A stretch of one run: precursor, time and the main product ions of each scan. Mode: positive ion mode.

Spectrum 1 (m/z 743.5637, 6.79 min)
# +++ (> 50 %)
743.5625
# ++ (15–50 %)
117.0871, 175.1297, 233.1761
# + (≤ 15 %)
87.0380, 99.0741, 108.0844, 115.0731, 137.1023, 157.1197, 166.1254, 176.1357, 195.1520, 282.2140, 291.2173, 323.2534, 425.3131, 741.5829

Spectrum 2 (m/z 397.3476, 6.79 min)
# +++ (> 50 %)
397.3465
# ++ (15–50 %)
395.3713
# + (≤ 15 %)
85.0905, 103.0710, 145.1021, 147.1096, 148.1151, 174.9969, 199.0720, 208.8660, 247.2464, 261.2675, 275.2740, 291.2457, 337.1077, 359.1996, 366.9999, 367.2008

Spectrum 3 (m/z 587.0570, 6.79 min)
# +++ (> 50 %)
155.0740, 166.1255, 193.7715, 194.1069, 213.1194, 251.8133, 558.0142
# ++ (15–50 %)
108.0826, 117.0871, 203.0898, 204.0901, 232.1153, 232.7994, 233.1730, 262.1299, 329.6843, 332.2050, 415.7303

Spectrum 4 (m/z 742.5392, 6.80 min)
# +++ (> 50 %)
117.0871, 175.1309, 233.1743
# ++ (15–50 %)
87.0382, 99.0768, 108.0814, 115.0703, 137.1026, 157.1181, 166.1264, 195.1490, 291.2195, 349.2585
# + (≤ 15 %)
101.0913, 204.1523, 425.3103, 433.3028, 483.3663

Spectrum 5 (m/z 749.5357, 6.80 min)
# +++ (> 50 %)
108.0813, 117.0872, 137.1035, 166.1244, 233.1736
# ++ (15–50 %)
99.0747, 115.0709, 133.0823, 157.1195, 175.1326, 186.1220, 195.1455, 195.8055, 215.1441, 227.2010, 253.1917, 447.2918, 737.4999

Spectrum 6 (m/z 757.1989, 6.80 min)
# +++ (> 50 %)
753.4924, 754.4954
# ++ (15–50 %)
175.1329, 186.1214, 233.1788, 380.2476, 409.2652, 409.7697, 411.3615, 438.2851, 467.3058, 496.3246, 496.8397, 525.3562, 755.4879
# + (≤ 15 %)
351.7320, 447.2924, 467.8171

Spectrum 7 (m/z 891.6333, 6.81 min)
# +++ (> 50 %)
175.1315, 244.1641, 889.6588
# ++ (15–50 %)
99.0748, 101.0930, 117.0870, 157.1207, 233.1727, 302.2096, 331.2179, 389.2578, 563.3714, 621.4171, 679.4597, 737.5001, 853.5838, 887.5947, 888.0985

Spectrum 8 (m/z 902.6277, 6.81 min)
# +++ (> 50 %)
902.6230
# ++ (15–50 %)
899.5849
# + (≤ 15 %)
115.0712, 157.1199, 175.1350, 272.1737, 309.1913, 505.3825, 621.4177, 737.5107, 898.6188, 899.1334, 899.6926, 900.1429, 900.5970, 900.6465, 900.7042, 901.1119

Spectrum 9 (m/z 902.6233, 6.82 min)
# +++ (> 50 %)
902.6215
# ++ (15–50 %)
899.5779
# + (≤ 15 %)
99.0749, 115.0685, 137.1118, 157.1230, 175.1352, 177.1167, 215.1735, 251.1559, 273.1863, 389.2504, 503.3078, 737.5337, 900.1489, 900.5965, 900.6439, 901.1031

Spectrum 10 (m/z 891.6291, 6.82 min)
# +++ (> 50 %)
117.0908, 175.1308, 185.1125, 186.1220, 215.1436, 233.1733, 273.1868, 302.2083, 331.2244, 445.2828, 621.4172, 679.4646, 737.4993, 887.5879, 888.0962, 888.6021, 889.6570
# ++ (15–50 %)
99.0761

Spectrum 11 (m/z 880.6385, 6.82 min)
# +++ (> 50 %)
175.1315, 233.1751, 291.2140
# ++ (15–50 %)
87.0400, 99.0789, 101.0916, 108.0817, 115.0730, 117.0861, 133.0799, 157.1218, 231.1600, 262.1943, 320.2383
# + (≤ 15 %)
176.1339, 407.3058, 465.3400, 483.3584

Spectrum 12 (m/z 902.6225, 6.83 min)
# +++ (> 50 %)
902.6231
# + (≤ 15 %)
99.0761, 115.0699, 117.0866, 186.1208, 233.1718, 302.7090, 505.3411, 679.4563, 705.4270, 737.4969, 899.1420, 899.5745, 899.6310, 900.1463, 900.2755, 900.6417, 901.0682

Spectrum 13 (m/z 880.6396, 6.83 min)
# +++ (> 50 %)
175.1310, 233.1734, 291.2157
# ++ (15–50 %)
87.0388, 99.0761, 101.0936, 108.0824, 115.0722, 117.0860, 137.1019, 157.1171, 166.1249, 176.1355, 195.1422, 204.1507, 262.1962, 425.3122
# + (≤ 15 %)
217.1019

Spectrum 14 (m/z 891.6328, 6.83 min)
# +++ (> 50 %)
101.0925, 157.1202, 186.1245, 233.1765, 244.1636, 273.1875, 355.0667, 447.3022, 679.4687, 887.6010, 888.0984, 888.6086
# ++ (15–50 %)
175.1305, 214.1376, 243.1567, 389.2613, 429.0907, 445.2809

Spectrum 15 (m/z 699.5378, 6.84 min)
# +++ (> 50 %)
699.5385
# + (≤ 15 %)
101.0901, 108.0820, 235.1603, 273.1874, 283.2578, 323.2583, 325.2188, 337.1000, 380.2448, 409.2707, 438.2949, 467.3053, 681.7721, 696.5920, 697.4803, 697.5245, 697.5599

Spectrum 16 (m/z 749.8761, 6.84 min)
# +++ (> 50 %)
99.0766, 108.0824, 117.0871, 175.1300, 233.1737
# ++ (15–50 %)
115.0715, 137.1040, 157.1206, 166.1272, 176.1357, 186.1210, 195.1484, 195.8051, 215.1500, 224.1690, 227.1996, 427.2972, 505.3331

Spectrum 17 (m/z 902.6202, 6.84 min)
# +++ (> 50 %)
902.6204
# + (≤ 15 %)
99.0752, 175.1288, 176.1371, 186.1211, 389.2596, 447.2806, 505.3224, 561.3748, 679.4641, 737.5063, 899.1370, 899.5840, 899.6389, 899.6990, 900.1448, 900.5187, 900.6501

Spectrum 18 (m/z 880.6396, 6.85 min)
# +++ (> 50 %)
115.0715, 117.0873, 175.1300, 233.1743
# ++ (15–50 %)
87.0378, 99.0750, 101.0909, 108.0820, 137.1071, 157.1187, 166.1272, 262.1985, 291.2174, 291.7228, 320.2371, 407.3026, 425.3145
# + (≤ 15 %)
483.3513

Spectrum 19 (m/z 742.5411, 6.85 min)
# +++ (> 50 %)
108.0825, 117.0879, 175.1308
# ++ (15–50 %)
99.0756, 101.0908, 137.1031, 157.1226, 166.1256, 233.1754, 291.2154, 349.2644
# + (≤ 15 %)
87.0391, 115.0722, 176.1311, 251.1840, 425.3163, 433.3071, 739.6105

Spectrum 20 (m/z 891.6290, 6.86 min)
# +++ (> 50 %)
99.0760, 117.0876, 175.1311, 186.1203, 215.1450, 244.1636, 273.1892, 302.2075, 887.5923, 888.0999
# ++ (15–50 %)
115.0719, 157.1193, 185.1145, 505.3375, 561.3605, 737.5024, 795.5468, 888.6020

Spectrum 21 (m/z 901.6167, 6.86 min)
# +++ (> 50 %)
901.6146
# + (≤ 15 %)
115.0686, 117.0840, 157.1010, 175.1314, 186.1215, 273.1956, 331.2294, 389.2483, 447.2954, 621.4232, 679.4639, 737.4989, 795.5457, 853.5831, 899.1382, 899.5696, 899.6398

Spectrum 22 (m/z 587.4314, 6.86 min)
# +++ (> 50 %)
108.0824, 117.0870, 137.1044, 175.1312, 233.1720
# ++ (15–50 %)
87.0391, 101.0894, 157.1173, 166.1234, 283.2655, 291.2213, 558.0187
# + (≤ 15 %)
99.0738, 115.0724, 174.0704, 195.1462, 303.1910, 357.6991

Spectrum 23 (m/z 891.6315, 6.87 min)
# +++ (> 50 %)
117.0874, 175.1313, 186.1210, 215.1430, 233.1737, 244.1647, 273.1862, 302.2069, 679.4607, 888.0983, 888.5986
# ++ (15–50 %)
99.0766, 101.0925, 115.0705, 157.1201, 331.2288, 563.3774, 887.5991

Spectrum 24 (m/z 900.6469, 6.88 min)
# +++ (> 50 %)
900.6452
# ++ (15–50 %)
175.1318, 186.1240, 244.1611, 273.1837, 447.2909, 563.3777, 679.4587, 737.4963, 795.5516, 899.1432
# + (≤ 15 %)
99.0749, 157.0998, 215.1483, 233.1763, 389.2495, 505.3370, 891.6309

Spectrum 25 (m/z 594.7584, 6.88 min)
# +++ (> 50 %)
117.0883, 137.1035, 166.1248, 175.1309, 195.1487
# ++ (15–50 %)
81.0279, 108.0802, 115.0719, 186.1247, 206.1373, 215.1461, 233.1720, 307.2585, 367.2708, 389.2517, 447.2786, 591.3986, 591.5042

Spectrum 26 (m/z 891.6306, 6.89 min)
# +++ (> 50 %)
117.0876, 175.1305, 186.1222, 215.1449, 233.1738, 244.1645, 273.1868, 302.2076, 331.2267, 447.2959, 679.4606, 737.5005, 887.6003, 888.1029
# ++ (15–50 %)
563.3787, 621.4191, 795.5441, 888.6005

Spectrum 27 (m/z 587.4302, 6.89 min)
# +++ (> 50 %)
108.0819, 117.0870, 175.1304
# ++ (15–50 %)
99.0756, 115.0722, 137.1068, 166.1247, 233.1739, 483.3587
# + (≤ 15 %)
87.0395, 101.0913, 118.0898, 195.1475, 291.2151, 309.2295, 367.2719, 425.3101, 558.0089

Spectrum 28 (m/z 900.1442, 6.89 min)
# +++ (> 50 %)
900.1441
# ++ (15–50 %)
233.1728, 447.2934, 563.3759, 621.4180, 737.5042, 795.5419
# + (≤ 15 %)
117.0843, 175.1332, 186.1239, 244.1632, 273.1853, 302.7123, 389.2523, 679.4594, 680.4588, 853.5752, 854.6028

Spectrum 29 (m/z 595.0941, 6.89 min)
# +++ (> 50 %)
108.0816, 117.0872, 137.1036, 175.1301
# ++ (15–50 %)
81.0266, 87.0402, 99.0753, 115.0707, 157.0971, 157.1204, 166.1281, 186.1189, 195.1470, 196.1409, 233.1746, 244.1641, 447.2885, 505.3385

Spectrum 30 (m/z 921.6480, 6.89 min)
# +++ (> 50 %)
117.0869, 157.1199, 175.1319, 215.1423, 273.1882, 447.2891, 563.3909
# ++ (15–50 %)
101.0909, 115.0730, 233.1748, 244.1674, 302.2099, 302.7111, 322.2265, 389.2586, 737.5003, 853.5869, 892.6302

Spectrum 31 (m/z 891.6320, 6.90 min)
# +++ (> 50 %)
117.0867, 175.1312, 186.1227, 215.1449, 244.1641, 273.1856, 302.2077, 389.2624, 621.4191, 679.4603, 887.5991, 888.1030
# ++ (15–50 %)
101.0916, 233.1748, 331.2298, 447.2951, 505.3341, 737.5025

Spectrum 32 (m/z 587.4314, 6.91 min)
# +++ (> 50 %)
108.0815, 117.0873, 175.1304
# ++ (15–50 %)
101.0926, 115.0718, 137.1026, 157.1185, 166.1259, 204.1513, 233.1746, 291.2149
# + (≤ 15 %)
87.0409, 99.0753, 118.0893, 176.1344, 309.2288, 425.3160, 483.3520

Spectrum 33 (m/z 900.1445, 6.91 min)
# +++ (> 50 %)
900.1410
# ++ (15–50 %)
99.0761, 117.0909, 244.1603, 273.1852, 389.2570, 447.2961, 563.3736, 621.4237, 679.4603, 737.5011, 795.5423
# + (≤ 15 %)
175.1297, 505.3369, 680.4603, 738.5162, 853.5828, 854.5915

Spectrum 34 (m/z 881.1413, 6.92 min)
# +++ (> 50 %)
117.0870, 175.1309, 233.1739, 291.2167
# ++ (15–50 %)
99.0759, 101.0921, 108.0821, 115.0712, 137.1039, 157.1206, 159.1364, 166.1256, 195.1473, 204.1529, 262.1952, 320.2398, 349.2595, 407.3019

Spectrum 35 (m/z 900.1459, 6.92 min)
# +++ (> 50 %)
900.1470
# ++ (15–50 %)
117.0898, 157.1028, 175.1302, 186.1213, 215.1428, 244.1643, 273.1881, 447.2899, 505.3396, 621.4139, 679.4629, 737.4998
# + (≤ 15 %)
157.1194, 331.2267, 563.3785, 680.4634, 795.5461

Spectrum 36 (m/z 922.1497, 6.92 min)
# +++ (> 50 %)
117.0876, 175.1328, 186.1227, 215.1450, 244.1636, 273.1869, 302.2094, 331.2307, 447.2975, 505.3358, 679.4615, 737.4985, 795.5427
# ++ (15–50 %)
101.0913, 115.0721, 389.2517, 563.3708, 621.4243

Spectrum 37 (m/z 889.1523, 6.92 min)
# +++ (> 50 %)
117.0870, 175.1315, 186.1221, 215.1437, 233.1746, 244.1643, 273.1864, 302.2077, 331.2296, 389.2535, 447.2949, 505.3362, 563.3773, 621.4181, 679.4562, 737.5013, 795.5446, 887.5993

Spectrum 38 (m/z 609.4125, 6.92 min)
# +++ (> 50 %)
609.4135
# + (≤ 15 %)
108.0830, 117.0881, 157.1234, 166.1287, 174.0729, 175.1320, 213.1190, 232.1113, 247.8373, 249.0677, 319.1781, 319.6663, 328.1905, 357.2067, 365.1390, 447.2943, 505.3278

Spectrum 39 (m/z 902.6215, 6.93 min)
# +++ (> 50 %)
902.6223
# + (≤ 15 %)
175.1309, 186.1232, 215.1450, 273.1849, 302.2107, 389.2472, 447.3007, 448.3018, 505.3338, 563.3749, 621.4306, 622.4268, 679.4603, 737.5021, 795.5452, 900.1436, 900.6453

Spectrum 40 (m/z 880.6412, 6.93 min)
# +++ (> 50 %)
117.0872, 175.1312, 233.1746, 291.2171
# ++ (15–50 %)
101.0918, 108.0818, 115.0722, 137.1038, 157.1195, 159.1348, 166.1246, 195.1478, 204.1510, 224.1681, 262.1971, 349.2601, 407.3028, 541.3995

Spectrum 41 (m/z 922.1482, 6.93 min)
# +++ (> 50 %)
117.0874, 186.1224, 215.1453, 233.1709, 244.1645, 273.1869, 302.2084, 360.2501, 447.2915, 505.3380, 563.3757, 621.4116, 679.4587, 737.5032, 795.5446
# ++ (15–50 %)
101.0920, 175.1302, 331.2224

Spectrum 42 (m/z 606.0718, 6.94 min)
# +++ (> 50 %)
193.7721, 227.1991, 261.1327, 290.1538, 365.1380, 467.3111
# ++ (15–50 %)
81.0247, 117.0846, 175.0895, 175.1349, 213.1149, 215.1430, 270.1381, 291.1529, 319.1788, 357.1991, 387.2206, 603.4614

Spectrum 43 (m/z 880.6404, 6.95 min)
# +++ (> 50 %)
117.0874, 175.1312, 233.1738
# ++ (15–50 %)
99.0758, 101.0920, 108.0823, 115.0716, 137.1040, 157.1200, 166.1248, 195.1476, 204.1532, 262.1949, 291.2166, 320.2383, 349.2596
# + (≤ 15 %)
159.1352, 425.3111

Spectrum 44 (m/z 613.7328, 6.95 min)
# +++ (> 50 %)
611.4860
# ++ (15–50 %)
610.0786, 610.4202, 613.7318
# + (≤ 15 %)
157.1210, 174.0700, 203.0965, 204.0855, 261.1353, 290.1596, 389.2576, 423.1899, 447.2930, 463.2278, 505.3372, 563.3746, 564.3841, 610.7419

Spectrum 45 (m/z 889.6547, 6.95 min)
# +++ (> 50 %)
117.0872, 175.1314, 186.1229, 215.1443, 244.1652, 273.1878, 302.2084, 447.2941, 505.3353, 563.3768, 621.4189, 679.4590, 737.5004, 795.5466
# ++ (15–50 %)
101.0912, 233.1740, 331.2278, 389.2534

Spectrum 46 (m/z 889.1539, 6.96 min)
# +++ (> 50 %)
117.0874, 175.1312, 186.1215, 215.1438, 244.1651, 273.1864, 302.2081, 331.2280, 447.2939, 505.3371, 621.4195, 679.4587
# ++ (15–50 %)
99.0764, 157.1007, 233.1725, 360.2473, 737.5006, 795.5423

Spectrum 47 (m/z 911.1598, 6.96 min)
# +++ (> 50 %)
175.1321, 233.1729, 262.1940, 909.6039
# ++ (15–50 %)
99.0755, 101.0926, 108.0815, 115.0700, 117.0872, 137.1035, 157.1203, 195.1501, 204.1524, 261.1355, 290.1573, 291.2185, 908.5981, 909.1015

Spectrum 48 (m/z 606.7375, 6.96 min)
# +++ (> 50 %)
155.0753, 175.0692, 193.7725, 194.1075, 213.1188, 227.1972, 232.1117, 261.1317, 290.1529
# ++ (15–50 %)
99.0725, 117.0870, 156.0761, 174.0701, 175.0929, 194.7700, 328.6882, 357.1995, 365.1475

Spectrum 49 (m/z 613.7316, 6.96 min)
# +++ (> 50 %)
611.4852, 613.7332
# ++ (15–50 %)
174.0701, 186.1194, 232.1113, 447.2938, 563.3755, 610.0791, 610.4206
# + (≤ 15 %)
157.1211, 203.0892, 204.0930, 233.2281, 290.1575, 423.1844, 505.3369, 597.3074, 610.7520

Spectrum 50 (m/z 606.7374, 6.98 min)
# +++ (> 50 %)
117.0863, 193.7704, 213.7852, 227.1983
# ++ (15–50 %)
175.0691, 175.1301, 194.7710, 203.0945, 213.1194, 232.1142, 251.8193, 262.1321, 329.1795, 357.2000, 358.2045, 365.1399, 423.1838, 603.4775

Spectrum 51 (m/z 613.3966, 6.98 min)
# +++ (> 50 %)
609.7468, 610.0812, 613.3988
# ++ (15–50 %)
108.0806, 117.0855, 186.1215, 233.1713, 249.0602, 261.1356, 290.1562, 447.2924, 506.3340, 563.3676, 610.4066, 611.4876
# + (≤ 15 %)
157.1224, 305.0952, 481.2281

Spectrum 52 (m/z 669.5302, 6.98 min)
# +++ (> 50 %)
669.5278
# + (≤ 15 %)
133.0895, 143.1151, 175.1300, 197.1521, 220.0929, 227.1976, 251.2055, 295.1871, 325.1994, 365.1317, 607.3983, 608.3802, 666.3868, 666.4398, 666.6225, 667.4328, 667.5148

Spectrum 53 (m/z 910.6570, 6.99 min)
# +++ (> 50 %)
175.1300, 233.1758, 909.1036
# ++ (15–50 %)
99.0761, 108.0817, 115.0707, 117.0866, 137.1041, 157.1210, 204.1560, 262.1950, 291.2193, 320.2361, 349.2567, 367.2643, 425.3171, 465.3406, 908.6210

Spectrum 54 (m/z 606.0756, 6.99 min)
# +++ (> 50 %)
117.0875, 174.0721, 193.7718, 227.2002, 232.1135, 328.1844, 365.1321
# ++ (15–50 %)
155.0786, 161.0771, 175.0667, 175.0917, 175.1319, 186.1221, 233.1729, 261.1323, 290.1543, 495.2696, 525.3502

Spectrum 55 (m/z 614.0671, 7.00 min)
# +++ (> 50 %)
614.0630
# ++ (15–50 %)
87.0405, 108.0820, 117.0880, 261.1310, 305.0980, 331.1967, 563.3759, 610.4142, 610.7409, 611.5008, 612.3900
# + (≤ 15 %)
115.0718, 186.1221, 191.0131, 447.2916, 505.3405, 599.3036

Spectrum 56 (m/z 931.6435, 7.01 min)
# +++ (> 50 %)
931.6417
# ++ (15–50 %)
929.5869, 929.6490
# + (≤ 15 %)
157.1185, 195.1498, 215.1532, 273.1844, 302.2068, 339.2230, 385.0139, 447.2866, 621.4217, 679.4629, 851.5688, 927.7184, 928.6219, 929.1682, 930.1327

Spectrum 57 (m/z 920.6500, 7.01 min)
# +++ (> 50 %)
99.0756, 117.0849, 157.1175, 175.1302, 186.1220, 215.1460, 233.1737, 244.1661, 291.2214, 302.2078, 360.2469, 447.2958, 505.3383, 563.3743, 621.4199, 679.4573, 916.6244, 917.6207

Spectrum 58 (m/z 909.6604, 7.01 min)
# +++ (> 50 %)
115.0704, 117.0877, 175.1327, 233.1733, 291.2170
# ++ (15–50 %)
99.0743, 101.0920, 133.0838, 137.1039, 157.1207, 159.1350, 166.1250, 204.1509, 261.1328, 262.1956, 290.1537, 349.2547, 425.3068

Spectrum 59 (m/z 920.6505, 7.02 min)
# +++ (> 50 %)
157.1045, 157.1167, 175.1326, 186.1233, 215.1440, 233.1741, 244.1646, 273.1838, 302.2070, 916.6165, 917.1178
# ++ (15–50 %)
117.0884, 185.1144, 505.3394, 621.4171, 679.4616, 795.5458, 917.6245

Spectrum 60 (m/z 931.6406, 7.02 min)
# +++ (> 50 %)
931.6414
# + (≤ 15 %)
99.0753, 117.0880, 157.1195, 175.1297, 215.1446, 331.2159, 436.3506, 737.4753, 853.6058, 911.6420, 912.6312, 928.6555, 929.1653, 929.3514, 929.5917, 929.6623, 929.7271

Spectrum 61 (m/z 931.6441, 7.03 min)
# +++ (> 50 %)
931.6429
# ++ (15–50 %)
929.5938
# + (≤ 15 %)
97.0839, 99.0781, 101.0895, 157.1208, 233.1722, 235.1565, 273.1943, 561.3667, 563.3865, 621.4293, 737.5117, 795.5444, 928.1512, 928.6650, 929.1666, 929.6536

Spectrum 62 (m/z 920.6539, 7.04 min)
# +++ (> 50 %)
175.1310, 273.1862, 916.6212, 917.1238
# ++ (15–50 %)
117.0886, 157.1189, 186.1225, 214.1375, 215.1423, 244.1677, 302.2053, 389.2567, 445.2700, 621.4207, 677.4368, 737.5032, 795.5487, 917.6256

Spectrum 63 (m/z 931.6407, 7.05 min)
# +++ (> 50 %)
931.6405
# + (≤ 15 %)
87.0373, 99.0734, 173.1147, 185.1171, 186.1230, 233.1761, 351.2441, 503.3141, 621.4028, 679.4585, 793.5295, 795.5337, 928.1486, 928.6581, 929.1605, 929.6004, 929.6674

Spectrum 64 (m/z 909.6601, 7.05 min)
# +++ (> 50 %)
117.0895, 175.1322, 233.1769
# ++ (15–50 %)
99.0770, 101.0932, 108.0837, 115.0713, 137.1020, 157.1216, 166.1252, 176.1337, 195.1497, 204.1543, 262.1973, 287.1861, 291.2118, 291.7179, 320.2365

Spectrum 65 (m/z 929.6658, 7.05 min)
# +++ (> 50 %)
157.1168, 447.2964, 505.3410, 679.4561, 929.6777
# ++ (15–50 %)
99.0777, 115.0742, 158.1248, 175.1307, 243.1566, 272.1815, 331.2355, 447.2633, 563.3727, 621.4337, 735.4576, 795.5507, 926.1823

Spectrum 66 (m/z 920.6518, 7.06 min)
# +++ (> 50 %)
916.6108, 917.1176
# ++ (15–50 %)
99.0756, 117.0871, 175.1313, 185.1138, 186.1218, 215.1432, 243.1567, 244.1669, 273.1841, 302.2110, 331.2315, 389.2664, 447.3045, 737.5034, 917.6288, 918.1268

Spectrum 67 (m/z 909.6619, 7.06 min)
# +++ (> 50 %)
117.0877, 166.1249, 175.1313, 204.1559, 233.1758, 262.1988, 291.2151
# ++ (15–50 %)
87.0388, 99.0770, 101.0905, 108.0827, 115.0717, 118.0917, 137.1053, 157.1188, 291.7164, 320.2397, 349.2610

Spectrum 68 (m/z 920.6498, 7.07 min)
# +++ (> 50 %)
175.1300, 273.1857, 916.6185, 917.1206, 917.6237
# ++ (15–50 %)
101.0907, 117.0865, 157.1188, 186.1229, 215.1439, 233.1731, 235.1599, 244.1639, 302.2084, 331.2303, 679.4631, 737.5018, 853.5826

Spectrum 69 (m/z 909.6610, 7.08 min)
# +++ (> 50 %)
115.0713, 117.0871, 157.1178, 175.1318, 233.1757, 262.1957
# ++ (15–50 %)
87.0389, 101.0906, 108.0819, 137.1034, 159.1340, 166.1269, 195.1467, 204.1530, 291.2173, 349.2612, 407.2978, 425.3084

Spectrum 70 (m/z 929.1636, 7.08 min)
# +++ (> 50 %)
929.1641
# ++ (15–50 %)
117.0885, 157.1182, 175.1289, 186.1224, 215.1421, 244.1671, 273.1821, 302.2067, 445.2821, 447.3000, 563.3730, 621.4144, 679.4789, 737.4966, 795.5343, 796.5375, 927.1960

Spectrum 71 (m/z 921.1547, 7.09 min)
# +++ (> 50 %)
117.0875, 175.1307, 186.1227, 215.1446, 233.1730, 244.1644, 273.1870, 302.2068, 331.2272, 563.3787, 679.4618, 917.1216, 917.6208
# ++ (15–50 %)
99.0766, 505.3380, 737.5056, 795.5419, 916.6180

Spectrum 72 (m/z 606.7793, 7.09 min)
# +++ (> 50 %)
108.0822, 117.0871, 175.1317, 233.1735
# ++ (15–50 %)
87.0396, 99.0756, 115.0707, 137.1035, 157.1191, 227.1990, 367.2654
# + (≤ 15 %)
133.0833, 166.1314, 195.1511, 204.1486, 234.1755, 425.3057, 483.3583

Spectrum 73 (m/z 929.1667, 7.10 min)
# +++ (> 50 %)
929.1650
# ++ (15–50 %)
117.0877, 157.1182, 175.1323, 186.1203, 215.1505, 233.1755, 273.1924, 291.2137, 447.2995, 505.3378, 563.3757, 621.4161, 679.4644, 737.5052, 795.5417, 853.5840, 925.1047

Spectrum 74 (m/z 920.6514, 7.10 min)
# +++ (> 50 %)
117.0870, 175.1311, 186.1221, 215.1451, 233.1755, 244.1642, 273.1865, 302.2083, 331.2274, 916.6218, 917.1248, 917.6186
# ++ (15–50 %)
115.0725, 389.2611, 621.4201, 737.5020, 795.5407, 853.5883

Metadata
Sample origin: Homo sapiens
Instrument: maXis
Sample: clinical group: healthy; material: skin
Data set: DrugMetabolism
